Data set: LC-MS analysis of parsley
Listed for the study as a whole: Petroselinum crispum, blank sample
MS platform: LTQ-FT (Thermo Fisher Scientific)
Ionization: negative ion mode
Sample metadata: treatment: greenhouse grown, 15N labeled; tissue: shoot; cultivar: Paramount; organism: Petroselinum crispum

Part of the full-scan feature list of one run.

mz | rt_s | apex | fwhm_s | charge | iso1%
569.2237 | 2512 | 1.4e5 | 19 | 1 | 31
505.1508 | 2512 | 6.4e4 | 23 | 1 | 28
786.3445 | 2512 | 6.3e4 | 15 | - | -
629.2026 | 2512 | 6.0e4 | 28 | - | -
525.2247 | 2512 | 4.7e4 | 28 | - | -
1035.4605 | 2512 | 4.4e4 | 19 | 1 | 56
463.1246 | 2512 | 3.9e4 | 19 | - | -
467.2133 | 2512 | 2.9e4 | 15 | - | -
429.2133 | 2512 | 2.6e4 | 46 | - | -
939.3913 | 2512 | 2.5e4 | 19 | - | -
491.0517 | 2512 | 2.2e4 | 23 | - | -
533.2188 | 2512 | 1.8e4 | 28 | - | -
737.3233 | 2517 | 1.4e5 | 15 | 1 | 36
521.2252 | 2517 | 5.3e4 | 32 | - | -
361.1660 | 2517 | 4.0e4 | 15 | - | -
691.3200 | 2517 | 3.7e4 | 15 | - | -
857.4083 | 2517 | 3.6e4 | 39 | - | -
381.1321 | 2517 | 3.5e4 | 15 | - | -
297.1344 | 2517 | 3.5e4 | 28 | - | -
860.4195 | 2517 | 3.4e4 | 52 | - | -
453.2343 | 2517 | 3.0e4 | 19 | - | -
571.1837 | 2517 | 2.5e4 | 28 | - | -
408.1518 | 2517 | 2.3e4 | 19 | - | -
363.1129 | 2517 | 1.4e4 | 23 | - | -
701.2631 | 2517 | 1.2e4 | 23 | - | -
373.1512 | 2517 | 1.1e4 | 71 | - | -
393.1780 | 2521 | 1.3e5 | 20 | - | -
681.1667 | 2521 | 9.4e4 | 16 | - | -
465.2339 | 2521 | 8.5e4 | 23 | 1 | 26
761.3271 | 2521 | 7.0e4 | 23 | 1 | 42
765.2771 | 2521 | 5.0e4 | 23 | - | -
863.3147 | 2521 | 4.1e4 | 16 | 1 | 43
837.3372 | 2521 | 3.9e4 | 16 | - | -
681.2923 | 2521 | 3.6e4 | 28 | - | -
403.1611 | 2521 | 2.6e4 | 36 | - | -
719.2695 | 2521 | 1.7e4 | 15 | - | -
391.1978 | 2521 | 1.7e4 | 19 | - | -
389.1818 | 2521 | 1.6e4 | 25 | - | -
537.2194 | 2521 | 1.5e4 | 28 | - | -
487.0916 | 2521 | 1.4e4 | 16 | - | -
503.2477 | 2521 | 1.2e4 | 16 | - | -
833.3049 | 2524 | 1.2e5 | 23 | 1 | 45
489.2360 | 2524 | 1.1e5 | 16 | - | -
565.2505 | 2524 | 1.0e5 | 28 | 1 | 29
491.1780 | 2524 | 8.1e4 | 20 | 1 | 24
431.1927 | 2524 | 7.3e4 | 21 | 1 | 20
655.1510 | 2524 | 7.1e4 | 16 | - | -
515.2717 | 2524 | 5.7e4 | 17 | - | -
445.1716 | 2524 | 5.7e4 | 16 | - | -
385.1505 | 2524 | 5.5e4 | 21 | - | -
669.2612 | 2524 | 5.2e4 | 16 | - | -
413.1094 | 2524 | 4.9e4 | 25 | - | -
369.1194 | 2524 | 4.8e4 | 25 | - | -
589.2514 | 2524 | 4.0e4 | 20 | 1 | 33
593.2858 | 2524 | 3.2e4 | 29 | 1 | 31
623.2472 | 2524 | 1.9e4 | 16 | - | -
429.1389 | 2524 | 1.9e4 | 25 | - | -
763.2016 | 2524 | 1.6e4 | 28 | - | -
559.1659 | 2524 | 1.4e4 | 28 | - | -
979.3662 | 2529 | 1.3e5 | 17 | - | -
835.3208 | 2529 | 8.1e4 | 20 | - | -
969.4194 | 2529 | 7.6e4 | 17 | 1 | 42
519.2430 | 2529 | 3.5e4 | 36 | 1 | 36
399.0933 | 2529 | 3.1e4 | 21 | - | -
593.2085 | 2533 | 1.3e5 | 17 | 1 | 30
971.4373 | 2533 | 8.0e4 | 17 | - | -
549.2190 | 2533 | 7.7e4 | 21 | 1 | 31
371.1717 | 2533 | 5.5e4 | 40 | - | -
433.2086 | 2533 | 5.5e4 | 21 | 1 | 20
543.2094 | 2533 | 4.1e4 | 17 | - | -
585.1541 | 2533 | 3.3e4 | 21 | - | -
513.1617 | 2533 | 2.4e4 | 17 | - | -
945.4297 | 2533 | 2.0e4 | 33 | - | -
376.1697 | 2533 | 1.9e4 | 17 | - | -
477.2004 | 2533 | 1.9e4 | 33 | - | -
539.2380 | 2533 | 1.6e4 | 29 | - | -
493.1933 | 2538 | 1.2e5 | 20 | - | -
879.3860 | 2538 | 8.7e4 | 30 | 1 | 41
381.1925 | 2538 | 7.6e4 | 23 | - | -
881.4026 | 2538 | 7.4e4 | 27 | - | -
697.1675 | 2538 | 2.7e4 | 28 | - | -
583.3322 | 2538 | 2.0e4 | 21 | - | -
485.2250 | 2538 | 1.7e4 | 29 | - | -
423.1303 | 2542 | 1.1e5 | 16 | 1 | 25
641.3022 | 2542 | 8.5e4 | 44 | 1 | 34
353.1820 | 2542 | 3.5e4 | 16 | - | -
485.1650 | 2542 | 1.8e4 | 21 | - | -
537.3294 | 2542 | 1.6e4 | 13 | - | -
811.1929 | 2542 | 1.5e4 | 14 | - | -
657.2767 | 2546 | 1.1e5 | 14 | - | -
877.3695 | 2546 | 9.7e4 | 16 | 1 | 44
709.1633 | 2546 | 7.6e4 | 16 | - | -
859.4174 | 2546 | 7.6e4 | 49 | - | -
871.3280 | 2546 | 6.2e4 | 12 | - | -
499.2391 | 2546 | 5.3e4 | 22 | - | -
643.2235 | 2546 | 4.2e4 | 40 | - | -
453.2348 | 2546 | 4.1e4 | 14 | - | -
967.4011 | 2546 | 2.9e4 | 22 | - | -
991.4831 | 2546 | 2.0e4 | 16 | - | -
417.1771 | 2549 | 1.0e5 | 28 | 1 | 23
